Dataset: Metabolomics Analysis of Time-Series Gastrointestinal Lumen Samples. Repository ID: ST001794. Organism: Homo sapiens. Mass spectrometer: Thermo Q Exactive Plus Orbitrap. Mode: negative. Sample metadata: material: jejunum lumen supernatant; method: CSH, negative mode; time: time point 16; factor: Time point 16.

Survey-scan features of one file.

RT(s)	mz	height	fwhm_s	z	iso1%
397	626.546	1.1e5	4	-	-
397	599.527	5.0e5	4	1	38
397	623.572	3.7e5	3	1	31
397	602.528	1.4e5	3	-	-
397	565.438	1.3e5	3	-	-
397	609.556	1.2e5	2	-	-
397	215.081	9.6e4	5	-	-
398	137.026	1.3e5	7	-	-
398	619.460	9.6e4	5	-	-
399	924.024	3.1e5	4	2	87
399	213.089	1.6e5	5	-	-
399	142.039	1.0e5	2	-	-
399	214.065	1.3e5	5	-	-
400	213.021	1.5e5	2	-	-
400	714.580	1.1e5	2	-	-
400	344.978	9.3e4	2	-	-
401	135.034	2.5e5	9	-	-
401	215.081	1.1e5	6	-	-
402	423.420	2.1e5	5	-	-
402	114.935	1.3e5	2	-	-
402	215.081	1.1e5	6	-	-
402	445.353	1.0e5	3	-	-
403	305.058	8.8e4	4	-	-
403	393.294	1.7e5	3	-	-
403	256.082	9.3e4	4	-	-
403	218.962	9.0e4	15	-	-
403	212.096	2.4e5	11	-	-
404	212.099	1.7e5	5	-	-
404	236.970	1.5e5	9	-	-
404	492.360	1.3e5	2	-	-
404	394.262	1.3e5	6	-	-
404	611.503	1.4e5	3	-	-
404	370.867	1.2e5	8	-	-
405	240.945	1.1e5	4	-	-
405	116.024	9.6e4	3	-	-
405	213.089	1.8e5	2	-	-
405	852.494	1.4e5	4	2	128
406	801.595	4.8e5	5	1	68
406	157.085	1.4e5	3	-	-
406	129.091	9.7e4	9	-	-
407	765.618	5.1e5	4	1	46
408	393.295	1.7e5	15	-	-
409	135.034	2.2e5	3	-	-
409	213.020	1.5e5	14	-	-
410	344.929	1.7e5	3	-	-
410	619.460	1.6e5	5	-	-
410	256.235	2.2e5	7	-	-
410	155.945	1.8e5	5	-	-
410	284.990	1.5e5	2	-	-
410	175.952	1.2e5	3	-	-
410	279.232	1.2e5	8	-	-
410	482.332	1.9e5	3	-	-
410	483.327	1.9e5	6	-	-
410	529.247	1.7e5	3	-	-
410	316.103	1.4e5	5	-	-
410	445.352	1.4e5	1	-	-
411	506.376	9.3e5	6	1	24
411	508.348	1.5e5	6	-	-
411	334.106	1.2e5	4	-	-
411	132.619	9.7e4	3	-	-
411	491.358	7.5e5	6	1	32
411	132.365	5.9e5	4	-	-
411	449.311	4.1e5	5	1	34
411	132.368	2.9e5	4	-	-
411	529.684	2.4e5	3	-	-
411	577.413	2.4e5	5	1	33
411	132.616	2.2e5	4	-	-
411	396.929	1.6e5	6	-	-
411	370.243	1.6e5	3	-	-
411	116.927	1.5e5	3	-	-
411	529.229	1.4e5	3	-	-
411	137.026	1.4e5	3	-	-
411	116.024	1.4e5	3	-	-
411	819.638	1.3e5	4	-	-
412	214.080	9.1e5	3	-	-
412	344.135	2.1e5	4	-	-
412	148.112	1.9e5	13	-	-
412	284.267	1.6e5	4	-	-
413	135.034	2.4e5	9	-	-
413	439.282	2.2e5	5	-	-
413	213.019	1.7e5	3	-	-
413	212.041	1.1e5	7	-	-
413	212.052	2.5e5	9	-	-
413	858.667	1.2e5	2	-	-
415	119.023	1.0e5	3	-	-
415	486.899	1.2e5	8	-	-
415	269.248	1.2e5	6	-	-
416	212.134	6.9e5	5	-	-
416	210.930	3.0e5	26	-	-
417	269.088	9.7e4	28	-	-
417	215.081	9.4e4	3	-	-
417	155.945	1.8e5	5	-	-
417	636.520	1.4e5	4	1	36
417	156.942	1.4e5	3	-	-
417	644.551	1.2e5	2	-	-
418	634.521	4.1e5	4	-	-
418	212.099	2.3e5	4	-	-
418	658.566	6.2e5	4	1	56
418	213.134	1.6e5	15	-	-
418	215.081	1.0e5	3	-	-
418	494.919	9.3e4	6	-	-
419	635.525	1.9e5	4	-	-
419	507.513	1.6e5	3	1	31
419	212.047	1.5e5	7	-	-
420	212.927	2.6e5	2	-	-
420	211.227	2.2e5	2	-	-
420	447.217	1.4e5	3	-	-
420	276.942	1.4e5	2	-	-
420	527.446	2.0e5	3	1	26
420	336.963	1.2e5	11	-	-
421	300.911	1.1e5	2	-	-
421	212.135	5.3e5	3	-	-
421	135.034	2.6e5	8	-	-
421	256.082	8.7e4	3	-	-
422	143.106	2.9e5	54	-	-
422	679.551	1.6e5	2	-	-
422	143.020	1.9e5	2	-	-
422	171.138	1.6e5	9	-	-
422	146.023	1.3e5	3	-	-
422	142.040	9.8e4	2	-	-
423	374.893	1.1e5	3	-	-
423	211.066	9.6e4	2	-	-
423	292.945	9.3e4	12	-	-
423	655.506	1.4e5	3	-	-
423	496.889	1.0e5	2	-	-
423	288.030	9.8e4	7	-	-
423	230.048	1.7e5	8	-	-
424	116.971	1.9e5	42	-	-
424	628.543	1.8e5	4	-	-
424	690.579	1.1e5	3	-	-
424	680.553	9.5e4	3	-	-
424	286.111	1.0e5	4	-	-
424	486.899	1.0e5	6	-	-
424	297.152	1.0e5	3	-	-
424	218.962	9.7e4	5	-	-
425	426.932	1.2e5	3	-	-
425	819.636	1.0e5	3	-	-
425	383.173	9.2e4	5	-	-
425	211.226	2.6e5	3	-	-
425	212.104	1.3e5	8	-	-
425	126.091	1.1e5	3	-	-
426	288.908	1.7e5	16	-	-
426	577.413	1.7e5	4	1	36
426	492.361	1.6e5	6	-	-
426	358.945	1.5e5	8	-	-
426	394.262	1.4e5	6	-	-
426	482.332	1.1e5	4	-	-
426	434.337	1.0e5	4	-	-
426	445.353	1.2e5	4	-	-
426	508.348	1.2e5	3	-	-
427	211.066	8.8e4	16	-	-
427	137.026	1.5e5	5	-	-
427	242.984	9.6e4	4	-	-
428	135.034	2.2e5	2	-	-
428	215.081	9.0e4	7	-	-
429	212.096	2.2e5	7	-	-
429	212.048	1.8e5	6	-	-
429	211.227	1.6e5	4	-	-
430	381.008	1.4e5	4	-	-
430	215.009	1.4e5	8	-	-
430	279.232	1.1e5	2	-	-
431	872.682	1.5e5	3	-	-
431	214.065	1.3e5	16	-	-
431	300.911	1.0e5	3	-	-
431	121.028	1.4e5	2	-	-
432	848.638	1.7e5	2	-	-
432	218.963	1.0e5	6	-	-
433	135.034	2.2e5	6	-	-
433	116.024	1.0e5	5	-	-
434	779.596	1.1e5	4	-	-
434	159.977	9.9e4	6	-	-
434	118.028	1.9e5	8	-	-
434	114.935	1.1e5	7	-	-
434	212.926	2.8e5	3	-	-
434	211.226	2.5e5	2	-	-
434	212.045	1.7e5	6	-	-
435	213.022	1.5e5	7	-	-
435	904.708	3.4e5	3	1	49
435	292.891	2.0e5	4	-	-
435	137.026	1.6e5	8	-	-
435	143.024	1.0e5	2	-	-
435	374.893	1.0e5	3	-	-
435	844.687	3.9e5	4	1	50
436	880.663	2.6e5	4	1	65
436	482.332	1.2e5	4	-	-
436	447.217	1.1e5	2	-	-
437	705.551	1.1e5	3	-	-
437	146.964	1.0e5	5	-	-
437	651.603	1.5e5	4	-	-
438	630.558	1.0e5	3	-	-
439	627.558	2.3e5	5	-	-
439	629.557	1.1e5	2	-	-
439	344.978	1.0e5	12	-	-
440	142.039	1.1e5	6	-	-
440	140.984	1.5e5	2	-	-
440	196.024	1.4e5	3	-	-
440	434.337	1.1e5	3	-	-
441	242.985	9.2e4	4	-	-
441	763.602	2.4e5	4	-	-
442	764.606	2.4e5	5	-	-
442	288.030	9.8e4	2	-	-
442	135.034	2.4e5	6	-	-
442	448.995	9.1e4	10	-	-
442	212.127	7.3e5	6	-	-
444	334.106	1.0e5	4	-	-
444	215.080	8.8e4	7	-	-
444	211.225	2.1e5	2	-	-
445	135.034	2.4e5	5	-	-
445	366.992	1.6e5	2	-	-
445	869.557	5.8e5	5	1	62
445	705.582	1.3e5	7	-	-
445	672.568	1.0e5	4	-	-
446	394.262	1.5e5	3	-	-
446	439.282	1.3e5	5	-	-
446	218.962	9.2e4	5	-	-
447	393.295	1.6e5	9	-	-
447	344.929	1.6e5	6	-	-
447	155.945	1.5e5	6	-	-
447	305.058	1.2e5	2	-	-
447	141.009	1.1e5	2	-	-
448	227.201	1.1e5	13	-	-
449	137.026	1.6e5	8	-	-
449	213.019	1.5e5	6	-	-
449	212.927	2.9e5	5	-	-
449	211.226	2.5e5	5	-	-
450	135.034	2.2e5	2	-	-
450	232.978	2.1e5	2	-	-
451	886.698	2.6e5	4	1	63
451	826.676	2.4e5	4	1	67
451	817.610	2.2e5	3	-	-
451	470.266	1.3e5	2	-	-
451	440.948	1.2e5	3	-	-
451	764.606	9.8e4	3	-	-
451	862.653	2.6e5	4	1	63
451	141.045	1.3e5	13	-	-
451	316.983	1.2e5	5	-	-
452	213.133	1.5e5	18	-	-
452	336.909	1.2e5	3	-	-
452	705.551	1.1e5	8	-	-
452	212.052	2.7e5	24	-	-
453	156.996	1.1e5	4	-	-
453	137.026	1.6e5	3	-	-
453	212.046	1.4e5	5	-	-
453	557.492	1.2e5	2	-	-
454	215.081	1.0e5	6	-	-
454	256.082	9.5e4	7	-	-
454	655.550	5.0e5	5	-	-
454	212.013	4.1e5	3	-	-
455	631.506	2.5e5	5	1	59
455	212.048	1.7e5	3	-	-
455	239.095	1.2e5	2	-	-
455	656.555	2.2e5	5	-	-
455	370.243	1.5e5	2	-	-
456	393.294	2.0e5	17	-	-
456	141.047	1.2e5	5	-	-
456	412.916	1.0e5	12	-	-
456	139.005	4.3e5	5	-	-
456	869.557	1.6e5	4	-	-
456	213.089	1.6e5	2	-	-
456	633.505	1.1e5	4	-	-
456	116.024	1.1e5	3	-	-
457	211.226	2.9e5	7	-	-
457	115.919	1.3e5	9	-	-
457	140.985	1.5e5	6	-	-
458	141.000	7.4e5	13	1	7
458	137.026	1.7e5	2	-	-
458	352.977	1.1e5	3	-	-
458	143.070	9.6e4	3	-	-
459	212.927	3.0e5	7	-	-
459	212.013	3.1e5	3	-	-
459	213.136	1.6e5	2	-	-
459	374.893	1.2e5	4	-	-
459	404.950	1.1e5	5	-	-
461	492.361	1.8e5	5	-	-
461	508.348	1.1e5	2	-	-
461	141.009	1.6e5	4	-	-
461	213.019	1.5e5	10	-	-
461	116.927	1.4e5	2	-	-
461	483.327	1.3e5	4	-	-
461	227.201	8.7e4	4	-	-
462	682.590	1.9e5	4	-	-
462	358.945	1.7e5	4	-	-
462	683.593	1.6e5	2	-	-
462	220.019	1.4e5	3	-	-
462	233.923	1.4e5	2	-	-
462	409.244	1.1e5	4	-	-
462	138.018	9.6e4	5	-	-
462	213.136	1.4e5	3	-	-
462	709.606	1.2e5	6	-	-
462	286.111	1.1e5	2	-	-
463	656.574	2.3e5	4	-	-
463	215.081	1.3e5	4	-	-
463	176.982	1.2e5	5	-	-
463	316.103	1.8e5	3	-	-
464	256.082	1.2e5	3	-	-
464	292.945	1.0e5	2	-	-
464	707.597	8.1e5	7	-	-
464	718.611	2.4e5	4	-	-
464	680.618	1.7e5	3	-	-
464	116.971	2.1e5	18	-	-
464	445.353	1.0e5	8	-	-
465	135.034	2.6e5	15	-	-
465	212.096	2.4e5	23	-	-
465	440.948	1.1e5	5	-	-
465	213.015	1.1e5	7	-	-
465	334.106	1.1e5	5	-	-
465	658.572	1.1e5	4	-	-
466	708.601	3.8e5	7	-	-
466	188.970	1.1e5	12	-	-
467	213.020	1.6e5	23	-	-
467	269.088	1.2e5	3	-	-
468	439.282	1.5e5	3	-	-
469	577.413	2.3e5	7	-	-
469	470.266	9.9e4	3	-	-
469	212.927	2.5e5	7	-	-
469	211.226	2.4e5	3	-	-
469	620.462	9.4e4	7	-	-
470	212.099	1.5e5	4	-	-
471	137.026	2.0e5	2	-	-
472	448.995	1.2e5	3	-	-
472	159.974	2.3e5	26	-	-
472	370.867	1.4e5	2	-	-
472	146.964	1.2e5	8	-	-
472	139.005	3.7e5	7	-	-
472	129.091	1.1e5	2	-	-
473	143.106	3.4e5	54	-	-
473	212.014	7.1e5	6	-	-
473	306.025	1.1e5	5	-	-
473	128.003	1.1e5	1	-	-
473	215.081	9.4e4	2	-	-
473	549.560	1.4e5	2	-	-
473	872.718	1.2e5	4	-	-
474	483.326	1.4e5	2	-	-
474	135.034	2.6e5	9	-	-
474	226.090	1.4e5	2	-	-
474	137.026	1.6e5	4	-	-
474	465.324	1.2e5	2	-	-
474	142.040	1.0e5	3	-	-
475	215.081	1.1e5	2	-	-
475	358.945	1.4e5	4	-	-
475	212.926	2.8e5	4	-	-
475	211.226	2.5e5	2	-	-
477	297.997	1.1e5	2	-	-
477	213.133	1.7e5	11	-	-
477	212.103	1.2e5	9	-	-
477	508.348	1.0e5	7	-	-
478	139.005	3.1e5	1	-	-
478	141.022	1.3e5	7	-	-
479	322.947	1.0e5	3	-	-
480	332.270	1.1e5	6	-	-
480	217.038	1.0e5	18	-	-
481	288.030	1.3e5	8	-	-
481	705.551	1.1e5	8	-	-
481	129.091	1.1e5	8	-	-
482	279.232	1.2e5	2	-	-
482	215.081	9.1e4	8	-	-
482	211.227	2.1e5	4	-	-
482	404.896	1.3e5	6	-	-
483	396.930	1.8e5	4	-	-
483	507.373	1.3e5	2	-	-
483	448.996	1.2e5	2	-	-
483	139.005	4.7e5	19	-	-
483	700.601	1.6e5	4	1	61
483	138.018	1.2e5	5	-	-
484	128.003	1.3e5	2	-	-
484	316.983	1.3e5	4	-	-
485	159.978	1.0e5	4	-	-
485	212.099	1.7e5	6	-	-
485	469.028	1.2e5	4	-	-
486	135.034	2.2e5	7	-	-
486	394.286	1.1e5	2	-	-
486	215.081	1.1e5	5	-	-
487	188.970	1.5e5	2	-	-
487	284.267	1.9e5	1	-	-
488	171.138	1.7e5	11	-	-
488	215.081	9.4e4	11	-	-
488	310.901	1.8e5	4	-	-
488	282.251	1.4e5	6	-	-
488	914.729	1.6e5	3	-	-
488	148.112	1.5e5	17	-	-
488	854.707	1.4e5	3	-	-
488	890.684	1.2e5	3	1	42
490	412.916	1.4e5	3	-	-
490	212.052	2.9e5	3	-	-
490	212.099	1.9e5	6	-	-
491	135.034	2.7e5	11	-	-
491	137.026	2.0e5	4	-	-
491	146.023	1.2e5	4	-	-
492	212.096	3.2e5	10	-	-
493	669.566	4.8e5	4	-	-
493	212.927	2.6e5	3	-	-
493	211.227	2.4e5	3	-	-
493	284.267	1.9e5	7	-	-
493	670.570	3.6e5	3	-	-
493	370.243	1.8e5	2	-	-
493	483.326	1.7e5	6	-	-
493	508.348	1.3e5	3	-	-
493	414.886	1.2e5	4	-	-
493	795.593	1.1e5	8	-	-
494	492.361	2.4e5	5	-	-
